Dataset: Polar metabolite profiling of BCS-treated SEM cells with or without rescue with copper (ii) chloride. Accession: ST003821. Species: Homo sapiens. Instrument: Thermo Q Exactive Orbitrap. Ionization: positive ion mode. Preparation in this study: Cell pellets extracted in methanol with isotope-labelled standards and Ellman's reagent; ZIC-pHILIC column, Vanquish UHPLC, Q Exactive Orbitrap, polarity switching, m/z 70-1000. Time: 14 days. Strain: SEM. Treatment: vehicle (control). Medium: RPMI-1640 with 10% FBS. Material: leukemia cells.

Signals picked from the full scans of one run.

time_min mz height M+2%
3.68 168.065 6.9e5 -
3.68 195.076 6.6e5 -
3.68 95.060 4.8e5 -
3.68 146.117 2.7e5 -
3.68 251.082 1.9e5 -
3.68 259.081 1.6e5 -
3.68 442.911 1.2e5 -
3.68 218.074 1.2e5 -
3.68 380.012 1.0e5 -
3.68 227.066 9.0e4 -
3.68 169.086 9.0e4 -
3.68 595.956 8.6e4 -
3.68 252.159 6.5e4 -
3.70 214.091 5.4e5 -
3.70 81.045 3.2e5 -
3.70 283.078 2.6e5 -
3.70 385.048 1.8e5 -
3.70 194.084 1.3e5 -
3.70 375.091 1.1e5 -
3.70 481.940 1.1e5 -
3.70 733.552 9.3e4 -
3.70 196.097 9.1e4 -
3.70 173.081 9.0e4 -
3.70 182.081 8.2e4 -
3.70 283.038 7.4e4 -
3.73 381.019 4.2e5 -
3.73 446.018 4.0e5 -
3.73 170.092 1.8e5 -
3.73 139.988 1.3e5 -
3.73 382.069 9.7e4 -
3.73 178.122 8.3e4 -
3.75 151.086 1.1e5 -
3.75 118.123 8.7e4 -
3.75 240.050 6.3e4 -
3.78 446.002 6.4e5 -
3.78 231.097 6.4e5 -
3.78 229.082 3.1e5 -
3.78 445.926 2.2e5 -
3.78 226.074 2.1e5 -
3.78 446.946 1.9e5 -
3.78 447.940 1.6e5 -
3.78 377.144 1.0e5 -
3.78 152.082 9.9e4 -
3.80 487.004 5.9e5 -
3.80 216.086 3.7e5 -
3.80 301.088 1.3e5 -
3.80 243.097 1.2e5 -
3.80 447.050 1.0e5 -
3.80 441.441 9.3e4 -
3.80 304.247 9.2e4 -
3.80 382.023 8.5e4 -
3.80 91.054 7.4e4 -
3.80 718.569 6.9e4 -
3.80 327.077 6.5e4 -
3.83 174.076 1.9e5 -
3.83 362.155 1.2e5 -
3.83 270.115 1.1e5 -
3.83 449.336 9.9e4 -
3.85 449.980 3.0e5 -
3.85 111.493 2.5e5 -
3.85 167.034 1.2e5 -
3.85 484.254 1.1e5 -
3.85 217.028 1.0e5 -
3.85 428.382 9.5e4 -
3.85 330.336 9.3e4 -
3.85 144.102 7.4e4 -
3.87 412.935 4.2e5 -
3.87 345.080 1.3e5 -
3.87 121.028 9.9e4 -
3.90 143.034 1.4e5 -
3.90 537.193 9.1e4 -
3.90 354.227 7.7e4 -
3.90 136.062 7.0e4 -
3.92 403.117 1.3e5 -
3.92 354.074 7.0e4 -
3.92 165.091 6.8e4 -
3.95 230.066 1.8e5 -
3.95 272.076 1.8e5 -
3.95 441.436 1.0e5 -
3.95 109.076 9.3e4 -
3.95 311.179 8.7e4 -
3.95 398.175 7.6e4 -
3.95 90.107 7.5e4 -
3.95 313.102 6.8e4 -
3.95 137.096 6.7e4 -
3.97 237.039 2.6e5 -
3.97 446.027 2.0e5 -
3.97 215.055 1.5e5 -
3.97 113.023 1.3e5 -
3.97 251.000 1.0e5 -
3.97 260.076 9.7e4 -
3.97 240.142 9.5e4 -
3.97 245.194 8.0e4 -
3.97 114.055 7.8e4 -
3.97 135.055 7.5e4 -
3.97 141.091 7.4e4 -
3.97 356.166 6.5e4 -
4.00 176.092 2.4e5 -
4.00 267.084 1.6e5 -
4.00 350.156 1.2e5 -
